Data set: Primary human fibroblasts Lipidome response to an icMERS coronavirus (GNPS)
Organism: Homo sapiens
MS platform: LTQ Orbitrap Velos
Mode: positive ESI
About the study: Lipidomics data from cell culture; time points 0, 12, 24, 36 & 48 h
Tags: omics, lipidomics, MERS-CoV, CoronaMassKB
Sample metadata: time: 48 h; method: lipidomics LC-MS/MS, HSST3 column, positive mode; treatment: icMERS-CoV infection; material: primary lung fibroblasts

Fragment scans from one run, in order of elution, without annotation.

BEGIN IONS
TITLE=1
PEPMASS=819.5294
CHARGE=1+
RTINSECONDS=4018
463.524 100
184.021 33
802.653 21
801.926 20
322.035 16
800.979 14
634.739 7
185.005 5
444.939 4
761.014 3
END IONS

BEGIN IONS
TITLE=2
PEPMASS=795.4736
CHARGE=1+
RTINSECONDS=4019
184.073 100
264.268 36
265.271 17
185.077 9
340.003 5
252.267 4
739.603 4
109.101 4
777.699 2
111.117 2
END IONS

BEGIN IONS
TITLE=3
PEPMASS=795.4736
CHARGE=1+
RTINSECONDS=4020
421.479 100
777.830 56
403.471 45
778.563 42
739.736 34
614.730 34
615.719 26
654.747 25
264.248 24
340.007 20
END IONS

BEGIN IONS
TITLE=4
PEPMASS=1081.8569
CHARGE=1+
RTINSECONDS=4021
473.349 100
445.317 28
184.074 14
501.378 13
471.336 10
1063.995 9
474.347 8
1021.932 6
332.334 6
297.019 5
END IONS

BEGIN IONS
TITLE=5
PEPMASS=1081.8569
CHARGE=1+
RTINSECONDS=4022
1064.123 100
473.442 54
1063.219 37
1050.215 26
781.778 25
1022.236 22
445.472 21
474.428 17
1065.134 16
606.725 15
END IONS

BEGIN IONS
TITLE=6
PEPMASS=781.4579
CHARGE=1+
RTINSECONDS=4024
407.495 100
389.460 43
763.994 32
764.667 21
340.076 12
762.917 9
392.425 6
746.859 6
640.764 6
721.689 5
END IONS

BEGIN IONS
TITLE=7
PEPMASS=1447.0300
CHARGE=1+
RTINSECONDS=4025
1387.598 100
1384.720 92
854.804 75
1169.435 66
1402.581 65
872.638 63
1428.453 59
913.929 59
1429.672 58
848.640 52
END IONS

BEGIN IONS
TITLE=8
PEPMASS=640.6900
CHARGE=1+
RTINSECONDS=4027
622.827 100
605.744 21
604.741 11
623.722 7
621.965 5
370.430 4
568.732 3
369.404 2
591.773 2
580.783 1
END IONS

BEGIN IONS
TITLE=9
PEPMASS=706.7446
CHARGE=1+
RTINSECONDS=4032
688.838 100
184.045 60
689.765 35
648.763 15
565.718 13
580.469 11
687.792 10
670.687 6
646.705 6
369.439 6
END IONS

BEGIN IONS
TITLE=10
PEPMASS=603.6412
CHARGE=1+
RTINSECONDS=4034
585.711 100
265.250 40
545.663 24
586.696 17
561.660 13
321.305 12
519.584 11
529.649 11
247.248 9
584.754 9
END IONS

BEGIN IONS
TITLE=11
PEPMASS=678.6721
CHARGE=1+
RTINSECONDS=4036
662.872 100
661.848 58
548.692 17
660.929 14
644.887 11
623.539 6
643.782 4
621.832 4
619.772 4
323.379 3
END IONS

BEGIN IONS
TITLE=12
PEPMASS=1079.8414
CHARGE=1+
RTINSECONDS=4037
473.349 100
184.073 74
318.313 46
526.576 35
554.607 32
474.357 31
445.319 28
332.331 27
525.575 26
346.344 24
END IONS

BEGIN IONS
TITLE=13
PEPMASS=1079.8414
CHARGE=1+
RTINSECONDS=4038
1062.226 100
1048.001 82
554.746 62
526.680 61
779.593 56
525.736 52
1061.255 48
473.541 44
553.838 40
527.769 35
END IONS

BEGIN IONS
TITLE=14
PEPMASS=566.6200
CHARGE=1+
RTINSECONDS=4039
549.691 100
548.771 22
282.345 16
309.380 12
281.335 12
267.330 11
310.373 7
298.352 7
547.821 7
327.398 5
END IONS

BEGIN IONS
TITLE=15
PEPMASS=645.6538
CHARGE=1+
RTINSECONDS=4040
627.784 100
463.508 12
477.524 11
505.562 11
561.675 11
519.579 10
491.536 10
609.734 10
547.644 9
435.507 9
END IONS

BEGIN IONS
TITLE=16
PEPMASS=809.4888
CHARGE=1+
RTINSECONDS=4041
435.532 100
417.510 54
792.625 24
340.035 15
791.911 12
750.719 10
790.884 5
434.700 4
749.597 3
184.125 3
END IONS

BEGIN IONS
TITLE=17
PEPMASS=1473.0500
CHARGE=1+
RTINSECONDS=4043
897.631 100
899.785 60
898.622 58
1412.458 54
1413.387 52
1455.678 47
873.617 43
853.729 40
871.791 38
872.755 36
END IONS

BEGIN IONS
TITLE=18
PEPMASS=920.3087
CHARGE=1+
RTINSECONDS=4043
184.073 100
221.083 44
225.042 38
149.044 28
239.094 27
299.061 23
295.102 13
281.050 13
167.055 7
355.069 7
END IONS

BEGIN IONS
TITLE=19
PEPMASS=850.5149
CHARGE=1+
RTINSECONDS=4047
833.005 100
791.798 95
184.060 83
832.028 43
794.898 24
790.894 21
709.858 17
792.955 14
815.943 13
752.676 12
END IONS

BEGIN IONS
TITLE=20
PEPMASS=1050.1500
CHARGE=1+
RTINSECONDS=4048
525.578 100
526.581 50
524.574 49
268.299 3
296.330 2
269.302 2
297.334 2
507.567 2
473.348 1
END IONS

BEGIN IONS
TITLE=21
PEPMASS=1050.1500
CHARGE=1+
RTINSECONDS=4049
525.685 100
524.724 50
526.651 45
1050.155 4
628.694 3
1032.085 3
627.657 2
527.411 2
END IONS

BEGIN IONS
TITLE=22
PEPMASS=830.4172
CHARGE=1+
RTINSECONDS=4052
184.073 100
185.077 8
524.567 4
219.060 4
146.983 4
206.062 4
595.026 4
191.082 3
163.794 3
175.962 3
END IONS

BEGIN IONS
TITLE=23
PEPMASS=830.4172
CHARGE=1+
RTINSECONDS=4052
689.786 100
184.044 59
811.925 44
812.918 25
771.750 10
577.603 7
770.943 6
184.924 5
769.913 5
813.764 4
END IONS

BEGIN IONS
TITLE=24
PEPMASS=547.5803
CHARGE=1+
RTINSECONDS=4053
529.635 100
530.618 34
295.184 16
379.399 15
151.106 14
393.478 13
477.531 12
463.559 12
365.439 11
351.337 10
END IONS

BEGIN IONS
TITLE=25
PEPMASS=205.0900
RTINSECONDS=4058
149.078 100
187.222 37
161.196 33
164.090 26
163.165 22
135.009 21
188.166 12
145.075 11
159.153 10
145.985 8
END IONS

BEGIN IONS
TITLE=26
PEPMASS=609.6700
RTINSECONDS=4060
355.102 100
591.754 43
590.805 34
592.824 13
563.783 7
371.107 6
577.250 6
281.056 6
221.054 5
553.506 4
END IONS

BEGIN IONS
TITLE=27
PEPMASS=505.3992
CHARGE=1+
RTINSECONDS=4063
487.540 100
263.269 16
486.551 12
253.282 12
235.210 11
473.441 10
281.141 9
488.378 9
447.467 8
417.103 7
END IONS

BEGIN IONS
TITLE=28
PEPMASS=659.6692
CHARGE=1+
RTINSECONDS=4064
641.786 100
623.783 10
393.447 10
477.578 9
613.808 9
407.466 8
421.501 8
365.403 8
435.454 8
323.397 8
END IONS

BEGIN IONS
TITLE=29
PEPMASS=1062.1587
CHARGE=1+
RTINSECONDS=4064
538.590 100
524.575 98
296.330 19
268.299 11
282.315 10
520.580 6
506.564 5
300.325 2
539.593 2
525.578 2
END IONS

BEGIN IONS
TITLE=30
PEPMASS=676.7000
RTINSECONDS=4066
658.782 100
659.743 66
644.837 14
641.747 13
657.787 10
640.697 9
618.768 8
648.932 7
620.749 7
352.383 5
END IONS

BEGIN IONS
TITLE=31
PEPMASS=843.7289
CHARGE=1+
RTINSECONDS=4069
184.052 100
825.964 96
825.043 8
808.025 8
524.641 7
783.918 6
523.658 5
826.917 5
811.956 4
702.860 3
END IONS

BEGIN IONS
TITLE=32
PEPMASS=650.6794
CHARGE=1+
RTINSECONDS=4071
632.805 100
633.755 20
326.372 20
354.373 18
323.353 12
295.292 10
340.389 7
632.089 6
592.705 4
615.762 3
END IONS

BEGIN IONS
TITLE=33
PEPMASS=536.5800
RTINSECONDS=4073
519.169 100
503.174 32
281.037 17
519.867 4
END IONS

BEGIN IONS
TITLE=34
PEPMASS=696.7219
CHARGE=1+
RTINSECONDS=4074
678.858 100
440.535 65
565.747 27
679.698 20
564.667 17
677.926 16
551.687 11
550.755 9
636.775 9
311.371 9
END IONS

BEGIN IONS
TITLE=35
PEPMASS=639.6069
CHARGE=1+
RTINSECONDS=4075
201.084 100
621.744 55
173.042 26
622.755 20
620.758 18
604.713 11
219.099 10
145.133 7
583.504 7
243.189 5
END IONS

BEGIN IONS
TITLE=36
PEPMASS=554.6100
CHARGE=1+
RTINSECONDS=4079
536.013 100
537.010 4
END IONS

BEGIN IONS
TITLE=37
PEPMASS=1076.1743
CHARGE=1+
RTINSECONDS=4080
552.606 100
524.575 99
553.609 53
525.578 49
296.330 8
538.590 7
539.593 4
268.299 3
297.333 2
506.565 2
END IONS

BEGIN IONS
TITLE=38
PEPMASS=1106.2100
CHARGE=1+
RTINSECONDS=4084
553.609 100
552.606 50
554.613 49
296.330 4
297.333 3
535.594 2
END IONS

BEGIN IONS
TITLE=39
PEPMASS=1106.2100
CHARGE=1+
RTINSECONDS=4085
553.757 100
552.856 57
554.656 50
555.336 2
END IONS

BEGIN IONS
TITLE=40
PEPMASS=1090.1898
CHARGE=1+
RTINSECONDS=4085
552.606 100
538.591 98
296.331 29
282.315 11
539.594 8
553.610 7
534.596 6
520.581 6
300.326 4
324.361 1
END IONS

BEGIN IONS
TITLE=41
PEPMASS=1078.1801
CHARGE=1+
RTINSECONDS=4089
553.610 100
525.579 95
554.613 51
524.575 49
552.607 46
526.582 43
296.330 6
297.334 5
268.299 2
507.567 2
END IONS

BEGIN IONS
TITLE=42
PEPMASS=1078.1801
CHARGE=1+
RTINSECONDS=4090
553.753 100
525.719 87
552.782 54
524.726 53
554.708 46
526.687 36
1078.183 4
527.308 1
555.762 1
473.469 1
END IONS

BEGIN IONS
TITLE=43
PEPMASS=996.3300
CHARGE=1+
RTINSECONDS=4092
221.084 100
225.042 94
239.094 73
149.045 56
299.061 50
977.938 36
448.347 23
281.053 22
295.099 22
222.085 22
END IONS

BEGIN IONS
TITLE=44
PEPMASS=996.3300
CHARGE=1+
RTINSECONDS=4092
978.072 100
369.160 87
295.164 80
979.182 74
221.176 63
371.171 56
281.024 40
370.221 40
296.189 33
297.046 32
END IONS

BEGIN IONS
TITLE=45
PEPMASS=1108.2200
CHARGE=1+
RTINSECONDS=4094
554.613 100
553.609 69
555.616 67
552.606 19
556.619 17
297.333 5
296.330 3
298.337 2
536.604 2
535.600 1
END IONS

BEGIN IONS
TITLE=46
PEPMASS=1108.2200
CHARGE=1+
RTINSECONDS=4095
554.746 100
555.704 68
553.787 67
556.697 17
552.818 16
END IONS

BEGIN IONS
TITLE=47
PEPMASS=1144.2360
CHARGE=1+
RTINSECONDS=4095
592.714 100
1126.165 71
759.872 29
552.734 25
891.793 19
1084.295 16
1112.091 14
892.774 11
532.510 11
1127.056 8
END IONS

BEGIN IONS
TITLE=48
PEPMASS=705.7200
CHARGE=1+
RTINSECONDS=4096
687.868 100
686.986 29
574.729 23
688.800 18
184.058 15
579.424 11
669.851 11
645.786 11
564.773 6
647.791 5
END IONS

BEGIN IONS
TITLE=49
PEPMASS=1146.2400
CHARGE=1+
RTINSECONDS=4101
594.772 100
552.687 52
1128.237 12
759.794 10
608.834 6
593.701 4
553.566 3
1114.161 3
1086.291 3
538.802 3
END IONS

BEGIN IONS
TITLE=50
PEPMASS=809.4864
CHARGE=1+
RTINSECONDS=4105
184.073 100
626.582 13
185.076 12
146.981 8
750.582 6
109.101 3
95.085 2
123.117 2
604.537 2
340.005 2
END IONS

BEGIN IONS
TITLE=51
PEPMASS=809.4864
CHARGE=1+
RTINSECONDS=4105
435.483 100
750.719 72
417.475 46
791.919 42
792.634 22
750.044 21
184.028 20
791.024 17
340.002 17
753.764 8
END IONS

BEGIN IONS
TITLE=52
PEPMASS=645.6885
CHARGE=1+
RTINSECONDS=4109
627.734 100
587.618 16
628.734 15
609.759 8
603.747 7
561.728 6
585.757 6
393.463 5
477.581 5
519.627 5
END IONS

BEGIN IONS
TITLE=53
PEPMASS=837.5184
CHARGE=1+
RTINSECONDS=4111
778.742 100
463.538 93
445.518 50
820.639 16
819.967 12
340.017 12
777.751 10
781.874 6
780.833 6
819.162 6
END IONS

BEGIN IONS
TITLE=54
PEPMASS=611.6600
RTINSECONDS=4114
356.151 100
355.138 84
357.137 51
593.719 20
594.582 11
373.447 11
592.860 10
372.328 9
578.219 7
282.124 6
END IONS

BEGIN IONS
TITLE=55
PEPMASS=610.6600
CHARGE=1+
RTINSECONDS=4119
285.009 100
355.069 95
301.328 87
297.334 64
300.325 60
221.083 57
353.396 51
296.330 50
299.061 48
149.044 47
END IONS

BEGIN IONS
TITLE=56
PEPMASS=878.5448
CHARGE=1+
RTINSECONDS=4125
860.906 100
859.935 55
184.016 53
597.590 38
595.581 26
598.620 26
283.266 17
599.577 16
818.906 14
596.669 14
END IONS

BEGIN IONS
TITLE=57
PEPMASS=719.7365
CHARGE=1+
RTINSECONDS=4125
701.865 100
578.646 63
702.833 40
700.911 30
683.876 17
659.924 14
184.070 11
661.786 10
684.965 8
663.756 8
END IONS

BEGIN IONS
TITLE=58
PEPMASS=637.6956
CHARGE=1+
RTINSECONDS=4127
591.760 100
620.777 74
619.824 59
581.365 29
259.273 21
619.140 20
602.796 9
579.720 8
572.699 6
590.881 5
END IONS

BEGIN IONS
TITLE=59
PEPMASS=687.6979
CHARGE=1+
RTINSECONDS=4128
669.814 100
555.746 20
519.562 11
477.519 11
463.509 11
554.760 11
547.609 10
435.491 10
449.521 9
421.485 9
END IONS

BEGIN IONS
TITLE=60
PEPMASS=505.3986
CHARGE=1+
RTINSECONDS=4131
487.533 100
253.046 6
449.479 5
488.343 5
283.191 5
151.200 5
431.519 4
447.378 4
445.454 4
417.242 4
END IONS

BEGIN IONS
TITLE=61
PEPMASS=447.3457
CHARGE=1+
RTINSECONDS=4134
289.139 100
141.098 60
307.205 32
85.087 12
99.096 11
431.182 7
149.068 5
429.461 4
289.960 1
END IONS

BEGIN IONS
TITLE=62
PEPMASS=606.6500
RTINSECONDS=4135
300.372 100
588.780 83
589.760 34
326.392 21
587.747 16
341.237 14
285.188 13
298.342 11
END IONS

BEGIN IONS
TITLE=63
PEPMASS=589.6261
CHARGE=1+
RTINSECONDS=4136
571.698 100
435.535 13
477.519 13
421.484 12
505.688 11
519.689 10
393.457 10
572.742 10
337.379 9
365.430 8
END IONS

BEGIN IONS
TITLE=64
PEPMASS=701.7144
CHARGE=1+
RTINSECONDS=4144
683.832 100
682.919 10
665.849 8
643.779 8
435.464 8
449.512 8
365.452 7
309.277 7
561.644 7
351.354 7
END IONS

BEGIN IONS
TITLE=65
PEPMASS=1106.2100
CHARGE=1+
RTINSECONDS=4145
553.609 100
552.606 49
554.612 48
296.331 4
297.333 3
535.597 2
END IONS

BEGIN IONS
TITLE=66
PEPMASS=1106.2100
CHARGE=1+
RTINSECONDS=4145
553.727 100
552.776 51
554.685 51
555.288 2
END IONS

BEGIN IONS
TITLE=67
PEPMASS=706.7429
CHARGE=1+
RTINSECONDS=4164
184.073 100
706.745 68
688.733 4
632.704 3
109.101 3
95.085 3
123.117 3
622.685 2
97.101 2
130.086 2
END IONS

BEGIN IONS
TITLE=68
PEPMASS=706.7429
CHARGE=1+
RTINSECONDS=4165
671.842 100
689.848 32
688.926 26
653.805 12
184.071 9
687.887 6
632.849 6
671.030 5
622.897 3
646.821 3
END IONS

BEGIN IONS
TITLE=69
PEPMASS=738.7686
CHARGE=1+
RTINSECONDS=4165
720.828 100
607.879 31
721.799 25
673.942 21
703.961 20
680.846 19
685.743 15
606.852 13
682.969 13
703.214 11
END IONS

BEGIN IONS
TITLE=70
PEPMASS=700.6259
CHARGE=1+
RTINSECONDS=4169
683.714 100
682.829 94
681.887 33
568.733 33
569.721 19
554.812 19
567.751 14
642.782 14
572.670 11
640.774 8
END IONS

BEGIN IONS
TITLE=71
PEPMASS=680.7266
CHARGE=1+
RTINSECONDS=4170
662.850 100
663.813 96
661.897 47
324.388 34
323.377 28
624.765 22
201.134 14
622.905 12
644.804 9
357.397 9
END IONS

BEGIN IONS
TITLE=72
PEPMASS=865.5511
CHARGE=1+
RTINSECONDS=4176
491.561 100
473.545 61
847.974 15
848.745 13
806.862 11
340.009 10
847.099 9
552.712 3
805.846 2
807.818 2
END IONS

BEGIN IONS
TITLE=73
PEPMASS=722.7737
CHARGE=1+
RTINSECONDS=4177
705.827 100
704.930 46
687.844 44
669.844 13
703.937 11
647.790 11
662.810 7
364.372 5
686.969 4
646.816 4
END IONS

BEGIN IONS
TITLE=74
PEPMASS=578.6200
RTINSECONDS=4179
560.779 100
561.719 70
559.710 10
END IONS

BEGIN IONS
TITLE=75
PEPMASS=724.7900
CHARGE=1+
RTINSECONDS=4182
706.951 100
689.875 17
689.008 12
364.311 11
706.033 8
707.868 8
361.324 3
669.780 2
607.908 2
666.739 2
END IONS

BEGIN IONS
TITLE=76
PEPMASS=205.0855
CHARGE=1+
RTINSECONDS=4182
149.168 100
187.217 80
164.133 22
177.149 18
188.157 15
159.095 12
198.118 4
185.812 3
199.227 2
END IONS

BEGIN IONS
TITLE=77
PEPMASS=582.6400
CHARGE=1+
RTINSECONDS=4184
582.638 100
563.971 42
353.660 3
352.663 2
564.972 1
END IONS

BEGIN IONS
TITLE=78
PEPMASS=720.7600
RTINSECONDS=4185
184.073 100
702.754 3
123.117 2
97.101 2
95.085 2
109.101 2
111.116 2
155.117 2
185.077 1
647.643 1
END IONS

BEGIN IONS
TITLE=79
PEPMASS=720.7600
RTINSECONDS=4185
703.886 100
703.110 59
685.864 34
701.982 13
184.055 9
353.381 6
667.880 6
579.696 5
367.433 5
647.791 5
END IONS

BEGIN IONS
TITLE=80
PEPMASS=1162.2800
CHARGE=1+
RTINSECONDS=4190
581.641 100
582.644 51
580.638 47
563.628 7
324.361 7
296.331 7
325.365 7
297.334 5
268.299 4
352.393 4
END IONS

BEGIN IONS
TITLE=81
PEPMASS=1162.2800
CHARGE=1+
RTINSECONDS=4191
581.829 100
580.933 56
582.729 52
583.655 3
563.874 1
END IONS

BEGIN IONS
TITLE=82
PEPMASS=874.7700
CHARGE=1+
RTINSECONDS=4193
857.921 100
577.650 28
576.660 28
601.641 26
600.650 20
575.653 16
857.251 13
603.654 9
839.925 8
574.668 7
END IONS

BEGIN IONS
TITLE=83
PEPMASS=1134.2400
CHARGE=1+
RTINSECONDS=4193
553.609 100
581.640 95
582.643 53
552.606 50
580.637 48
554.613 45
296.331 5
297.334 3
535.598 2
563.622 1
END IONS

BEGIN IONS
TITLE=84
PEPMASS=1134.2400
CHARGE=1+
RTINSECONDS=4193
581.794 100
553.756 90
582.758 52
580.842 51
552.785 47
554.735 46
583.398 2
555.670 1
535.756 1
END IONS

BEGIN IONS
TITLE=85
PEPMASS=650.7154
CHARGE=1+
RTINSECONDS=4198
633.791 100
632.817 23
323.376 16
295.336 13
356.432 6
328.384 5
368.418 4
398.389 4
300.332 3
153.075 3
END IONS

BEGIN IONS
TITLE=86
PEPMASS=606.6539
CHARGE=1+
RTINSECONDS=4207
588.818 100
294.364 10
533.720 9
587.840 8
589.810 8
300.364 7
END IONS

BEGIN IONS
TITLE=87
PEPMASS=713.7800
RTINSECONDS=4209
582.785 100
581.841 92
580.861 15
695.905 6
583.669 5
694.937 3
END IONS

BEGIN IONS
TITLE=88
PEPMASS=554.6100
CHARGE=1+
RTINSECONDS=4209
554.614 100
297.334 28
296.331 20
535.600 14
536.604 5
298.338 4
301.329 3
300.326 3
END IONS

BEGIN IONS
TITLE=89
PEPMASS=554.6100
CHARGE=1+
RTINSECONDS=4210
535.875 100
536.891 6
END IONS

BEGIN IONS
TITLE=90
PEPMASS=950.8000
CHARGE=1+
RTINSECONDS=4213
604.696 100
605.664 68
933.965 67
603.717 46
580.789 42
933.070 29
651.693 20
650.694 18
581.776 16
649.712 7
END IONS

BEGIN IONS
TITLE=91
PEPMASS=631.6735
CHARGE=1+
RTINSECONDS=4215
613.783 100
505.667 12
477.553 11
547.770 11
519.709 10
491.660 9
561.697 8
533.768 8
575.789 8
151.198 7
END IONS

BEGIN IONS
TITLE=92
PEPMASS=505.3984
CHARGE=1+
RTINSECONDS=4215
487.546 100
393.477 9
417.281 9
429.344 9
283.160 9
447.417 8
193.165 8
151.169 7
421.429 7
351.409 7
END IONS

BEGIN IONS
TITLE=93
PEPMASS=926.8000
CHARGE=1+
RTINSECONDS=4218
909.949 100
909.096 34
578.651 24
579.638 23
626.660 18
627.636 16
653.677 16
652.688 13
577.659 11
625.659 7
END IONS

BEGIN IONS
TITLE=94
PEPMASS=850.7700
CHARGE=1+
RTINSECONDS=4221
551.626 100
550.653 97
577.653 83
579.636 81
578.647 70
576.666 54
833.919 49
549.659 31
605.659 25
604.678 19
END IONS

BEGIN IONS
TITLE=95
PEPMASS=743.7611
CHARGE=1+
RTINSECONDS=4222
725.855 100
707.824 10
393.439 8
726.797 8
365.382 7
351.356 7
685.790 7
407.498 7
687.906 7
309.228 6
END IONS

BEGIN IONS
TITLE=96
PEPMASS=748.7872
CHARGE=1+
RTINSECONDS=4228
713.848 100
731.850 34
730.903 22
184.029 15
695.848 11
364.301 8
674.866 7
714.839 3
385.256 3
729.938 3
END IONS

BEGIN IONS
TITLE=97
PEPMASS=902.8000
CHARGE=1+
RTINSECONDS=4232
885.974 100
603.695 99
602.710 91
604.691 41
605.691 40
601.718 27
885.103 16
867.985 12
647.693 4
631.766 3
END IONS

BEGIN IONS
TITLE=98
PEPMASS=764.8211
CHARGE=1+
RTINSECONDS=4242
747.918 100
746.907 75
729.931 53
623.728 25
712.006 13
689.104 6
184.114 5
689.910 5
728.954 5
701.920 4
END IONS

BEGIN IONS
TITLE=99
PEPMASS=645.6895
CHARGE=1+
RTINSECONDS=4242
627.761 100
589.758 16
561.708 14
547.690 14
477.575 13
407.499 12
491.580 11
393.469 11
435.534 11
421.510 11
END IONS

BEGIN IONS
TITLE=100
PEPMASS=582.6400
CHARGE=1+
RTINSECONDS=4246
582.638 100
563.899 30
564.794 2
END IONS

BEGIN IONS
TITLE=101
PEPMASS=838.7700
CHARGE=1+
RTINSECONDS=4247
565.652 100
564.662 76
552.656 43
553.647 41
539.636 40
538.637 40
551.656 34
579.655 32
567.653 25
578.661 23
END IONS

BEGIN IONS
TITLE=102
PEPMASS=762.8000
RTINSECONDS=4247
184.073 100
185.076 9
186.077 3
END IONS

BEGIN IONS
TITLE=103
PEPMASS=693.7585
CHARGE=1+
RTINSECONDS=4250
676.675 100
675.267 6
153.182 2
300.358 2
633.617 2
338.335 2
301.316 2
637.587 1
647.881 1
181.199 1
END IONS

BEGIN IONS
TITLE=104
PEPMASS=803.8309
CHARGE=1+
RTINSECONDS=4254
785.977 100
786.977 20
743.795 17
184.125 17
769.064 16
768.066 13
772.046 12
745.931 9
662.735 8
744.828 6
END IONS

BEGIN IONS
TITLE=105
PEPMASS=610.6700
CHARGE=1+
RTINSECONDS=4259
592.005 100
592.992 3
END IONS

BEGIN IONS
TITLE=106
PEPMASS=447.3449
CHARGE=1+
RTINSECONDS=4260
289.165 100
141.091 66
307.217 32
99.108 13
85.111 12
431.243 6
149.068 5
429.506 4
288.075 4
430.490 2
END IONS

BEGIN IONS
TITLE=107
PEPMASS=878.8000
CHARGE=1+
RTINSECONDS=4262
579.647 100
578.678 94
605.665 43
604.695 37
577.706 31
861.944 31
603.678 10
607.685 6
606.651 6
576.662 4
END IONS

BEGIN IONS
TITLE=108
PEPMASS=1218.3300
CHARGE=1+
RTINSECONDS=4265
609.671 100
610.675 51
608.668 49
296.330 3
591.661 2
353.396 2
352.392 2
297.334 1
592.667 1
END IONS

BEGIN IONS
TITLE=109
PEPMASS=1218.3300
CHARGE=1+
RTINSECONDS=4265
609.856 100
608.924 54
610.785 48
611.558 2
591.859 1
END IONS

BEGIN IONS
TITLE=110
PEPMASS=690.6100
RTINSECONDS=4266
370.426 100
673.780 75
672.864 71
371.415 53
369.439 38
671.840 23
632.828 10
654.895 8
661.994 8
549.736 6
END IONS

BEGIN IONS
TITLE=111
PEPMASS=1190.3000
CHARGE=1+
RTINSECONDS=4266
581.640 100
609.671 99
580.637 50
610.675 49
608.668 47
582.644 45
296.330 4
297.334 2
352.392 2
353.397 2
END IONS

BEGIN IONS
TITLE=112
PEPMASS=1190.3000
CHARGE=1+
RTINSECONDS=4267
609.799 100
581.765 94
610.767 56
580.809 51
608.842 50
582.750 45
563.851 1
583.541 1
591.813 1
END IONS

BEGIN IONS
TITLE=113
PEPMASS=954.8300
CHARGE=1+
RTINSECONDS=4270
938.002 100
937.076 34
606.729 26
653.718 23
607.713 20
652.726 18
654.714 15
655.713 14
605.758 11
651.730 6
END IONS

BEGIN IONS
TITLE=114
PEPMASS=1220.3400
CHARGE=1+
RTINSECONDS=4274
610.675 100
611.678 67
609.672 66
612.682 15
608.669 15
297.334 2
592.665 2
353.397 2
296.330 2
352.391 1
END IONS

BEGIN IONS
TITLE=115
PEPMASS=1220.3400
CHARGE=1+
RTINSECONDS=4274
610.834 100
609.865 66
611.796 65
612.785 18
608.878 17
END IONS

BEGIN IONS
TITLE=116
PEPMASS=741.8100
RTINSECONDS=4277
610.675 100
609.671 34
132.138 17
133.141 5
713.677 5
608.670 4
139.039 3
167.070 3
723.749 1
109.101 1
END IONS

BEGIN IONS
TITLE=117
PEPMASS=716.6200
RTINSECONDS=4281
370.403 100
371.378 55
369.383 40
699.732 35
698.822 25
697.852 16
575.591 6
392.470 4
372.116 3
378.419 3
END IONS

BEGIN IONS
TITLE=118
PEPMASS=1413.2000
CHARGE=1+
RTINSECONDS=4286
808.901 100
778.804 60
1395.656 57
805.977 46
807.923 43
805.068 43
806.929 37
810.915 35
822.951 30
786.833 29
END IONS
